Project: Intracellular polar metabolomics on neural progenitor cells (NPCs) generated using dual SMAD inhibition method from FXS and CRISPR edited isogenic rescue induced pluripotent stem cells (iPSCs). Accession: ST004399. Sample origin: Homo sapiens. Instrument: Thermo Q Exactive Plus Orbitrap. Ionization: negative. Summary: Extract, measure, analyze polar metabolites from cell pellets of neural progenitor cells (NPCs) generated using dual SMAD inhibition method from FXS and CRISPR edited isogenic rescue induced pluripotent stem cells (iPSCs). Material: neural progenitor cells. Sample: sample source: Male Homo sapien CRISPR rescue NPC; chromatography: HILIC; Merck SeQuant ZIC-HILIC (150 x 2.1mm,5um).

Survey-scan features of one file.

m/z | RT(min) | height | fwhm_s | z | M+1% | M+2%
221.060 | 9.61 | 4.8e5 | 11 | 1 | 14 | -
80.962 | 9.61 | 1.9e5 | 26 | - | - | -
156.948 | 9.61 | 8.9e4 | 23 | - | - | -
121.032 | 9.61 | 8.6e4 | 14 | - | - | -
457.888 | 9.61 | 7.7e4 | 21 | - | - | -
308.058 | 9.61 | 7.4e4 | 29 | - | - | -
280.036 | 9.61 | 6.8e4 | 17 | - | - | -
78.980 | 9.61 | 6.4e4 | 17 | - | - | -
266.968 | 9.61 | 6.3e4 | 17 | - | - | -
292.924 | 9.62 | 6.3e5 | 21 | - | - | -
158.924 | 9.64 | 5.1e5 | 21 | - | - | -
196.894 | 9.64 | 2.6e5 | 43 | - | - | -
213.089 | 9.64 | 2.2e5 | 6 | - | - | -
201.077 | 9.64 | 1.7e5 | 6 | - | - | -
196.062 | 9.64 | 1.7e5 | 4 | - | - | -
480.982 | 9.64 | 1.7e5 | 17 | - | - | -
308.992 | 9.64 | 1.7e5 | 9 | 1 | 8 | -
123.019 | 9.64 | 1.3e5 | 6 | - | - | -
176.057 | 9.64 | 1.2e5 | 32 | - | - | -
118.950 | 9.64 | 1.2e5 | 29 | - | - | -
150.041 | 9.64 | 8.8e4 | 22 | - | - | -
185.046 | 9.64 | 8.6e4 | 14 | - | - | -
170.046 | 9.64 | 8.0e4 | 6 | - | - | -
102.026 | 9.64 | 7.3e4 | 24 | - | - | -
95.060 | 9.64 | 7.3e4 | 6 | - | - | -
149.035 | 9.64 | 7.2e4 | 6 | - | - | -
126.018 | 9.64 | 6.2e4 | 20 | - | - | -
275.022 | 9.64 | 1.6e5 | 10 | 1 | 7 | -
414.846 | 9.66 | 4.8e5 | 22 | - | - | -
98.973 | 9.66 | 2.7e5 | 24 | - | - | -
386.970 | 9.66 | 2.2e5 | 10 | 1 | 11 | 5
152.926 | 9.66 | 1.3e5 | 47 | - | - | -
317.058 | 9.66 | 1.2e5 | 10 | - | - | -
238.977 | 9.66 | 1.2e5 | 10 | - | - | -
196.950 | 9.66 | 1.1e5 | 21 | - | - | -
143.070 | 9.66 | 8.7e4 | 20 | - | - | -
146.024 | 9.66 | 7.8e4 | 19 | - | - | -
158.126 | 9.66 | 6.5e4 | 9 | - | - | -
512.823 | 9.68 | 2.3e5 | 17 | 1 | 6 | -
90.026 | 9.68 | 1.6e5 | 27 | - | - | -
134.071 | 9.68 | 1.5e5 | 14 | - | - | -
96.999 | 9.68 | 9.8e4 | 10 | - | - | -
437.177 | 9.68 | 8.6e4 | 30 | - | - | -
185.154 | 9.68 | 7.3e4 | 10 | - | - | -
133.025 | 9.71 | 1.2e5 | 6 | - | - | -
171.077 | 9.71 | 1.1e5 | 62 | - | - | -
168.990 | 9.73 | 4.5e5 | 14 | - | - | -
460.053 | 9.73 | 4.3e5 | 14 | 1 | 15 | 14
272.947 | 9.73 | 3.2e5 | 23 | - | - | -
409.146 | 9.73 | 2.0e5 | 27 | - | - | -
423.162 | 9.73 | 1.7e5 | 30 | 1 | 28 | -
446.057 | 9.73 | 1.1e5 | 10 | - | - | -
178.939 | 9.73 | 1.0e5 | 21 | - | - | -
96.938 | 9.73 | 9.7e4 | 24 | - | - | -
230.991 | 9.73 | 9.2e4 | 9 | - | - | -
181.050 | 9.73 | 7.0e4 | 13 | - | - | -
94.971 | 9.73 | 6.4e4 | 6 | - | - | -
390.901 | 9.74 | 7.2e4 | 17 | - | - | -
254.936 | 9.75 | 2.7e5 | 24 | - | - | -
216.928 | 9.75 | 2.5e5 | 30 | - | - | -
95.013 | 9.75 | 1.6e5 | 144 | - | - | -
191.057 | 9.75 | 1.5e5 | 9 | - | - | -
335.879 | 9.75 | 9.3e4 | 24 | - | - | -
395.130 | 9.75 | 8.1e4 | 21 | - | - | -
155.045 | 9.75 | 8.0e4 | 6 | - | - | -
436.828 | 9.75 | 8.0e4 | 27 | - | - | -
94.976 | 9.75 | 7.7e4 | 11 | - | - | -
139.003 | 9.75 | 7.2e4 | 24 | - | - | -
179.034 | 9.75 | 7.2e4 | 23 | - | - | -
129.031 | 9.78 | 4.7e5 | 7 | - | - | -
96.965 | 9.78 | 2.0e5 | 9 | - | - | -
133.063 | 9.78 | 8.2e4 | 6 | - | - | -
96.999 | 9.78 | 7.8e4 | 19 | - | - | -
412.883 | 9.78 | 6.4e4 | 22 | - | - | -
96.976 | 9.80 | 3.7e5 | 6 | - | - | -
289.033 | 9.80 | 2.4e5 | 14 | 1 | 9 | -
196.975 | 9.80 | 2.2e5 | 13 | - | - | -
166.017 | 9.80 | 1.9e5 | 23 | - | - | -
165.077 | 9.80 | 1.0e5 | 27 | - | - | -
137.046 | 9.80 | 7.5e4 | 6 | - | - | -
94.040 | 9.80 | 7.1e4 | 7 | - | - | -
80.964 | 9.83 | 5.8e5 | 59 | - | - | -
96.971 | 9.83 | 1.9e5 | 14 | - | - | -
314.905 | 9.83 | 1.5e5 | 27 | - | - | -
163.049 | 9.83 | 9.8e4 | 23 | - | - | -
376.835 | 9.83 | 7.5e4 | 23 | - | - | -
395.846 | 9.83 | 7.1e4 | 23 | - | - | -
103.998 | 9.83 | 6.9e4 | 29 | - | - | -
157.030 | 9.83 | 6.8e4 | 9 | - | - | -
474.813 | 9.85 | 1.7e5 | 24 | - | - | -
185.082 | 9.85 | 1.6e5 | 7 | - | - | -
454.813 | 9.85 | 1.4e5 | 26 | 1 | 20 | -
211.073 | 9.85 | 1.3e5 | 16 | - | - | -
169.051 | 9.85 | 1.2e5 | 9 | - | - | -
560.141 | 9.85 | 1.1e5 | 13 | - | - | -
177.040 | 9.85 | 9.7e4 | 11 | - | - | -
269.115 | 9.85 | 7.4e4 | 4 | - | - | -
252.100 | 9.85 | 6.3e4 | 6 | - | - | -
394.846 | 9.85 | 5.4e5 | 30 | - | - | -
421.066 | 9.87 | 2.0e5 | 11 | - | - | -
436.802 | 9.87 | 1.1e5 | 21 | 1 | 15 | -
535.038 | 9.88 | 1.9e5 | 12 | 1 | 15 | -
514.780 | 9.88 | 6.9e4 | 19 | - | - | -
133.008 | 9.90 | 1.4e5 | 17 | - | - | -
154.086 | 9.90 | 7.8e4 | 10 | - | - | -
152.985 | 9.92 | 4.5e5 | 13 | - | - | -
328.937 | 9.92 | 3.9e5 | 11 | 1 | 8 | -
157.013 | 9.92 | 7.6e4 | 24 | - | - | -
325.009 | 9.92 | 7.2e4 | 7 | - | - | -
267.066 | 9.93 | 1.1e5 | 52 | - | - | -
406.914 | 9.93 | 9.8e4 | 14 | 1 | 14 | -
123.019 | 9.95 | 1.7e5 | 9 | - | - | -
188.057 | 9.95 | 1.4e5 | 11 | - | - | -
169.051 | 9.95 | 1.3e5 | 9 | - | - | -
323.029 | 9.95 | 1.3e5 | 13 | - | - | -
200.093 | 9.95 | 1.1e5 | 9 | - | - | -
171.067 | 9.97 | 5.5e5 | 11 | - | - | -
90.008 | 9.97 | 5.3e5 | 11 | - | - | -
159.067 | 9.97 | 5.2e5 | 10 | - | - | -
96.976 | 9.97 | 3.7e5 | 9 | - | - | -
107.043 | 9.97 | 3.6e5 | 10 | - | - | -
189.077 | 9.97 | 3.3e5 | 11 | - | - | -
527.958 | 9.97 | 3.3e5 | 18 | 1 | 26 | -
160.051 | 9.97 | 3.1e5 | 10 | - | - | -
133.040 | 9.97 | 2.6e5 | 10 | - | - | -
144.056 | 9.97 | 2.6e5 | 11 | - | - | -
187.062 | 9.97 | 2.6e5 | 13 | - | - | -
146.035 | 9.97 | 2.5e5 | 10 | - | - | -
119.024 | 9.97 | 2.2e5 | 11 | - | - | -
116.024 | 9.97 | 2.1e5 | 11 | - | - | -
201.078 | 9.97 | 1.9e5 | 10 | - | - | -
190.073 | 9.97 | 1.9e5 | 11 | - | - | -
108.038 | 9.97 | 1.9e5 | 11 | - | - | -
214.073 | 9.97 | 1.8e5 | 11 | - | - | -
213.089 | 9.97 | 1.8e5 | 10 | - | - | -
158.046 | 9.97 | 1.8e5 | 11 | - | - | -
108.055 | 9.97 | 1.7e5 | 9 | - | - | -
164.046 | 9.97 | 1.7e5 | 7 | - | - | -
185.082 | 9.97 | 1.7e5 | 10 | - | - | -
119.060 | 9.97 | 1.6e5 | 11 | - | - | -
161.082 | 9.97 | 1.5e5 | 10 | - | - | -
120.019 | 9.97 | 1.5e5 | 6 | - | - | -
166.061 | 9.97 | 1.4e5 | 4 | - | - | -
200.057 | 9.97 | 1.4e5 | 14 | - | - | -
89.013 | 9.97 | 1.4e5 | 6 | - | - | -
183.067 | 9.97 | 1.4e5 | 11 | - | - | -
174.066 | 9.97 | 1.4e5 | 9 | - | - | -
156.056 | 9.97 | 1.3e5 | 7 | - | - | -
152.045 | 9.97 | 1.3e5 | 9 | - | - | -
110.043 | 9.97 | 1.3e5 | 4 | - | - | -
204.088 | 9.97 | 1.2e5 | 9 | - | - | -
134.071 | 9.97 | 1.2e5 | 9 | - | - | -
199.062 | 9.97 | 1.2e5 | 10 | - | - | -
164.082 | 9.97 | 1.1e5 | 19 | - | - | -
96.055 | 9.97 | 1.1e5 | 6 | - | - | -
165.077 | 9.97 | 1.1e5 | 6 | - | - | -
147.055 | 9.97 | 1.1e5 | 9 | - | - | -
146.054 | 9.97 | 1.1e5 | 6 | - | - | -
138.030 | 9.97 | 1.0e5 | 7 | - | - | -
191.093 | 9.97 | 1.0e5 | 6 | - | - | -
135.066 | 9.97 | 9.8e4 | 6 | - | - | -
230.104 | 9.97 | 9.8e4 | 10 | - | - | -
212.094 | 9.97 | 9.6e4 | 13 | - | - | -
205.072 | 9.97 | 9.0e4 | 6 | - | - | -
162.030 | 9.97 | 8.9e4 | 9 | - | - | -
155.035 | 9.97 | 8.5e4 | 7 | - | - | -
170.046 | 9.97 | 8.4e4 | 9 | - | - | -
185.046 | 9.97 | 7.8e4 | 7 | - | - | -
94.040 | 9.97 | 7.7e4 | 6 | - | - | -
177.040 | 9.97 | 7.3e4 | 13 | - | - | -
122.043 | 9.97 | 6.5e4 | 6 | - | - | -
643.026 | 9.97 | 8.4e4 | 11 | - | - | -
93.033 | 9.99 | 5.2e5 | 50 | - | - | -
506.992 | 9.99 | 2.6e5 | 17 | 1 | 30 | -
282.020 | 9.99 | 2.5e5 | 9 | - | - | -
263.475 | 9.99 | 2.0e5 | 7 | - | - | -
78.965 | 9.99 | 1.7e5 | 23 | - | - | -
78.955 | 9.99 | 1.2e5 | 9 | - | - | -
346.948 | 9.99 | 1.1e5 | 17 | - | - | -
238.907 | 9.99 | 7.2e4 | 17 | - | - | -
565.011 | 10.00 | 7.8e4 | 13 | - | - | -
418.093 | 10.02 | 3.2e5 | 9 | 1 | 17 | -
181.536 | 10.02 | 1.8e5 | 11 | - | - | -
237.902 | 10.02 | 1.1e5 | 30 | - | - | -
254.919 | 10.02 | 9.7e4 | 6 | - | - | -
403.999 | 10.02 | 1.4e5 | 13 | 1 | 27 | -
364.058 | 10.02 | 1.1e5 | 11 | - | - | -
364.064 | 10.02 | 7.6e4 | 11 | - | - | -
545.969 | 10.02 | 6.6e4 | 19 | - | - | -
159.541 | 10.04 | 1.8e5 | 10 | - | - | -
124.006 | 10.04 | 1.6e5 | 22 | - | - | -
90.985 | 10.04 | 1.3e5 | 13 | - | - | -
96.965 | 10.04 | 1.2e5 | 9 | - | - | -
289.115 | 10.04 | 1.0e5 | 10 | 1 | 13 | -
254.078 | 10.04 | 9.9e4 | 10 | - | - | -
185.111 | 10.04 | 8.6e4 | 27 | - | - | -
153.055 | 10.04 | 7.4e4 | 20 | - | - | -
396.054 | 10.05 | 1.9e5 | 10 | 1 | 14 | -
232.028 | 10.05 | 9.2e4 | 34 | - | - | -
420.002 | 10.05 | 6.7e4 | 13 | 1 | 28 | 42
501.035 | 10.05 | 6.7e4 | 13 | - | - | -
246.062 | 10.07 | 4.0e5 | 10 | - | - | -
504.016 | 10.07 | 3.6e5 | 10 | 1 | 19 | -
528.045 | 10.07 | 2.0e5 | 13 | 1 | 15 | 42
386.064 | 10.07 | 1.4e5 | 13 | - | - | -
96.971 | 10.07 | 1.4e5 | 7 | - | - | -
228.051 | 10.07 | 1.3e5 | 14 | - | - | -
189.051 | 10.07 | 1.3e5 | 10 | - | - | -
317.099 | 10.07 | 9.1e4 | 7 | - | - | -
150.041 | 10.07 | 9.0e4 | 10 | - | - | -
154.086 | 10.07 | 8.0e4 | 6 | - | - | -
168.066 | 10.07 | 8.0e4 | 9 | - | - | -
484.042 | 10.07 | 7.7e4 | 13 | - | - | -
426.011 | 10.07 | 1.2e5 | 14 | 1 | 12 | -
536.069 | 10.09 | 1.2e5 | 11 | 1 | 16 | -
179.034 | 10.09 | 6.8e4 | 7 | - | - | -
319.044 | 10.09 | 1.1e5 | 25 | - | - | -
158.081 | 10.11 | 1.4e5 | 14 | - | - | -
301.050 | 10.11 | 1.2e5 | 15 | 1 | 13 | -
181.013 | 10.14 | 4.6e5 | 13 | - | - | -
179.019 | 10.14 | 2.1e5 | 11 | - | - | -
262.963 | 10.14 | 1.4e5 | 30 | - | - | -
140.071 | 10.14 | 8.9e4 | 23 | - | - | -
241.012 | 10.14 | 8.8e4 | 20 | - | - | -
134.052 | 10.14 | 8.7e4 | 7 | - | - | -
332.980 | 10.14 | 7.5e4 | 10 | - | - | -
314.969 | 10.14 | 6.7e4 | 10 | - | - | -
296.959 | 10.14 | 1.0e5 | 10 | - | - | -
209.056 | 10.16 | 3.2e5 | 16 | - | - | -
137.023 | 10.16 | 2.9e5 | 16 | - | - | -
138.055 | 10.16 | 1.1e5 | 72 | - | - | -
130.033 | 10.16 | 8.0e4 | 17 | - | - | -
156.948 | 10.16 | 7.4e4 | 7 | - | - | -
150.055 | 10.16 | 6.8e4 | 11 | - | - | -
121.032 | 10.16 | 6.6e4 | 9 | - | - | -
176.950 | 10.16 | 6.3e4 | 11 | - | - | -
259.022 | 10.18 | 5.0e5 | 16 | 1 | 10 | -
96.965 | 10.18 | 1.1e5 | 11 | - | - | -
545.103 | 10.19 | 6.4e4 | 9 | - | - | -
403.065 | 10.21 | 1.8e5 | 13 | - | - | -
203.056 | 10.21 | 8.1e4 | 9 | - | - | -
198.917 | 10.21 | 7.8e4 | 6 | - | - | -
274.872 | 10.21 | 7.4e4 | 66 | - | - | -
630.279 | 10.21 | 1.2e5 | 16 | - | - | -
615.260 | 10.23 | 3.7e5 | 14 | - | - | -
386.014 | 10.23 | 1.4e5 | 13 | - | - | -
226.035 | 10.23 | 1.4e5 | 9 | - | - | -
164.950 | 10.23 | 1.4e5 | 16 | - | - | -
241.083 | 10.23 | 1.2e5 | 16 | - | - | -
155.045 | 10.23 | 1.0e5 | 22 | - | - | -
187.097 | 10.23 | 8.4e4 | 7 | - | - | -
303.060 | 10.23 | 8.4e4 | 13 | - | - | -
469.042 | 10.23 | 6.8e4 | 16 | - | - | -
489.077 | 10.24 | 6.1e5 | 10 | 1 | 16 | -
425.006 | 10.24 | 3.3e5 | 11 | - | - | -
563.113 | 10.24 | 1.6e5 | 13 | - | - | -
503.985 | 10.24 | 6.6e4 | 16 | - | - | -
93.033 | 10.26 | 5.5e5 | 52 | - | - | -
146.045 | 10.26 | 5.3e5 | 17 | - | - | -
459.066 | 10.26 | 4.3e5 | 9 | 1 | 15 | 5
96.008 | 10.26 | 4.1e5 | 14 | - | - | -
154.974 | 10.26 | 3.9e5 | 16 | - | - | -
607.175 | 10.26 | 3.8e5 | 9 | 1 | 29 | 7
520.994 | 10.26 | 2.2e5 | 16 | 1 | 24 | -
467.047 | 10.26 | 1.5e5 | 13 | - | - | -
381.061 | 10.26 | 1.3e5 | 10 | - | - | -
479.038 | 10.26 | 1.0e5 | 14 | - | - | -
156.056 | 10.26 | 8.3e4 | 10 | - | - | -
130.929 | 10.26 | 7.6e4 | 37 | - | - | -
232.979 | 10.26 | 6.4e4 | 10 | - | - | -
75.771 | 10.26 | 6.3e4 | 9 | - | - | -
629.276 | 10.26 | 3.7e5 | 14 | - | - | -
345.040 | 10.26 | 2.3e5 | 12 | - | - | -
363.051 | 10.26 | 1.9e5 | 29 | - | - | -
540.993 | 10.26 | 1.8e5 | 13 | - | - | -
473.082 | 10.26 | 1.0e5 | 11 | 1 | 16 | 29
557.015 | 10.26 | 8.5e4 | 17 | 1 | 28 | -
285.089 | 10.26 | 7.7e4 | 14 | 1 | 28 | -
421.066 | 10.28 | 2.6e5 | 13 | 1 | 14 | -
539.005 | 10.28 | 2.2e5 | 14 | 1 | 24 | -
601.244 | 10.28 | 1.7e5 | 12 | - | - | -
232.952 | 10.28 | 1.6e5 | 16 | - | - | -
643.291 | 10.28 | 1.5e5 | 13 | - | - | -
154.050 | 10.28 | 9.4e4 | 27 | - | - | -
569.239 | 10.28 | 8.4e4 | 11 | - | - | -
181.050 | 10.28 | 7.0e4 | 13 | - | - | -
502.984 | 10.28 | 3.6e5 | 13 | - | - | -
616.263 | 10.28 | 1.2e5 | 17 | - | - | -
285.060 | 10.28 | 7.3e4 | 13 | - | - | -
162.955 | 10.30 | 3.3e5 | 19 | - | - | -
163.049 | 10.30 | 1.0e5 | 17 | - | - | -
96.965 | 10.30 | 1.0e5 | 13 | - | - | -
90.026 | 10.30 | 9.8e4 | 19 | - | - | -
150.041 | 10.30 | 9.4e4 | 16 | - | - | -
178.061 | 10.30 | 7.7e4 | 16 | - | - | -
445.014 | 10.31 | 8.4e4 | 12 | - | - | -
134.041 | 10.33 | 9.8e4 | 7 | - | - | -
103.998 | 10.33 | 8.8e4 | 24 | - | - | -
157.013 | 10.33 | 7.0e4 | 6 | - | - | -
132.041 | 10.33 | 6.2e4 | 10 | - | - | -
118.997 | 10.35 | 3.3e5 | 17 | - | - | -
109.941 | 10.35 | 1.3e5 | 45 | - | - | -
165.018 | 10.35 | 9.8e4 | 29 | - | - | -
140.071 | 10.35 | 8.8e4 | 20 | - | - | -
198.917 | 10.35 | 6.6e4 | 10 | - | - | -
212.094 | 10.38 | 8.7e4 | 13 | - | - | -
454.839 | 10.38 | 7.8e4 | 42 | - | - | -
111.044 | 10.38 | 7.5e4 | 13 | - | - | -
440.132 | 10.38 | 6.7e4 | 10 | - | - | -
129.031 | 10.40 | 4.4e5 | 42 | - | - | -
340.940 | 10.40 | 7.5e4 | 19 | - | - | -
152.034 | 10.40 | 6.6e4 | 16 | - | - | -
141.066 | 10.40 | 6.3e4 | 13 | - | - | -
289.068 | 10.40 | 6.2e5 | 9 | 1 | 13 | -
271.057 | 10.40 | 3.3e5 | 11 | 1 | 13 | -
512.791 | 10.40 | 7.8e4 | 25 | 1 | 27 | -
139.937 | 10.42 | 1.4e5 | 42 | - | - | -
254.928 | 10.42 | 8.2e4 | 7 | - | - | -
143.070 | 10.42 | 7.6e4 | 29 | - | - | -
174.954 | 10.42 | 7.2e4 | 7 | - | - | -
272.924 | 10.42 | 7.1e4 | 14 | - | - | -
392.857 | 10.43 | 3.6e5 | 26 | - | - | -
96.055 | 10.45 | 1.1e5 | 7 | - | - | -
111.055 | 10.45 | 9.2e4 | 19 | - | - | -
410.868 | 10.45 | 7.0e4 | 29 | - | - | -
133.050 | 10.47 | 6.1e5 | 14 | 1 | 12 | -
90.008 | 10.47 | 5.9e5 | 6 | - | - | -
187.062 | 10.47 | 3.4e5 | 27 | - | - | -
144.056 | 10.47 | 3.3e5 | 7 | - | - | -
210.078 | 10.47 | 2.2e5 | 9 | - | - | -
255.913 | 10.47 | 2.1e5 | 29 | - | - | -
89.013 | 10.47 | 2.0e5 | 6 | - | - | -
213.089 | 10.47 | 2.0e5 | 6 | - | - | -
228.089 | 10.47 | 1.9e5 | 20 | - | - | -
156.056 | 10.47 | 1.8e5 | 6 | - | - | -
174.066 | 10.47 | 1.8e5 | 6 | - | - | -
185.082 | 10.47 | 1.8e5 | 25 | - | - | -
158.035 | 10.47 | 1.6e5 | 6 | - | - | -
188.057 | 10.47 | 1.6e5 | 7 | - | - | -
119.060 | 10.47 | 1.5e5 | 12 | - | - | -
211.073 | 10.47 | 1.5e5 | 19 | - | - | -
200.057 | 10.47 | 1.4e5 | 13 | - | - | -
199.062 | 10.47 | 1.3e5 | 12 | - | - | -
161.082 | 10.47 | 1.3e5 | 13 | - | - | -
162.077 | 10.47 | 1.3e5 | 6 | - | - | -
205.072 | 10.47 | 1.3e5 | 6 | - | - | -
200.094 | 10.47 | 1.2e5 | 6 | - | - | -
142.040 | 10.47 | 1.1e5 | 6 | - | - | -
162.030 | 10.47 | 1.1e5 | 12 | - | - | -
243.100 | 10.47 | 1.0e5 | 22 | - | - | -
226.073 | 10.47 | 9.7e4 | 23 | - | - | -
232.084 | 10.47 | 8.8e4 | 10 | - | - | -
155.035 | 10.47 | 8.8e4 | 12 | - | - | -
224.094 | 10.47 | 8.2e4 | 13 | - | - | -
217.072 | 10.47 | 8.0e4 | 13 | - | - | -
252.100 | 10.47 | 7.9e4 | 9 | - | - | -
258.100 | 10.47 | 7.8e4 | 4 | - | - | -
95.060 | 10.47 | 7.5e4 | 9 | - | - | -
285.111 | 10.47 | 6.5e4 | 4 | - | - | -
178.072 | 10.47 | 6.3e4 | 9 | - | - | -
238.899 | 10.48 | 8.7e4 | 30 | - | - | -
393.856 | 10.48 | 6.4e4 | 22 | - | - | -
348.912 | 10.50 | 1.8e5 | 26 | - | - | -
256.910 | 10.50 | 1.5e5 | 27 | - | - | -
332.891 | 10.50 | 1.4e5 | 28 | - | - | -
135.011 | 10.50 | 1.1e5 | 65 | - | - | -
426.891 | 10.50 | 9.9e4 | 26 | - | - | -
452.824 | 10.50 | 9.4e4 | 28 | - | - | -
116.927 | 10.50 | 7.8e4 | 16 | - | - | -
390.869 | 10.50 | 3.6e5 | 28 | - | - | -
253.924 | 10.50 | 2.8e5 | 29 | 1 | 28 | -
294.880 | 10.52 | 4.8e5 | 29 | - | - | -
195.007 | 10.52 | 3.2e5 | 10 | - | - | -
372.858 | 10.52 | 2.9e5 | 28 | 1 | 21 | -
313.891 | 10.52 | 2.8e5 | 30 | - | - | -
176.943 | 10.52 | 2.5e5 | 30 | - | - | -
256.917 | 10.52 | 1.1e5 | 23 | - | - | -
150.970 | 10.52 | 1.1e5 | 9 | - | - | -
332.899 | 10.52 | 8.6e4 | 25 | - | - | -
123.901 | 10.52 | 7.0e4 | 9 | - | - | -
157.030 | 10.52 | 6.9e4 | 10 | - | - | -
297.869 | 10.52 | 8.6e4 | 26 | - | - | -
514.780 | 10.52 | 7.0e4 | 24 | - | - | -
315.879 | 10.54 | 2.8e5 | 26 | - | - | -
434.814 | 10.54 | 2.7e5 | 25 | - | - | -
316.877 | 10.54 | 2.0e5 | 26 | - | - | -
338.067 | 10.54 | 1.2e5 | 11 | - | - | -
470.834 | 10.54 | 8.4e4 | 23 | - | - | -
295.880 | 10.54 | 7.7e4 | 29 | - | - | -
80.964 | 10.57 | 5.6e5 | 10 | - | - | -
175.946 | 10.57 | 3.2e5 | 33 | - | - | -
209.030 | 10.57 | 2.3e5 | 35 | - | - | -
408.879 | 10.57 | 2.1e5 | 25 | 1 | 27 | -
391.868 | 10.57 | 8.8e4 | 27 | - | - | -
165.018 | 10.57 | 8.2e4 | 17 | - | - | -
330.953 | 10.57 | 7.0e4 | 52 | - | - | -
102.026 | 10.57 | 6.7e4 | 9 | - | - | -
468.846 | 10.57 | 6.7e4 | 29 | 1 | 27 | -
165.039 | 10.59 | 3.4e5 | 39 | - | - | -
314.887 | 10.59 | 1.5e5 | 32 | - | - | -
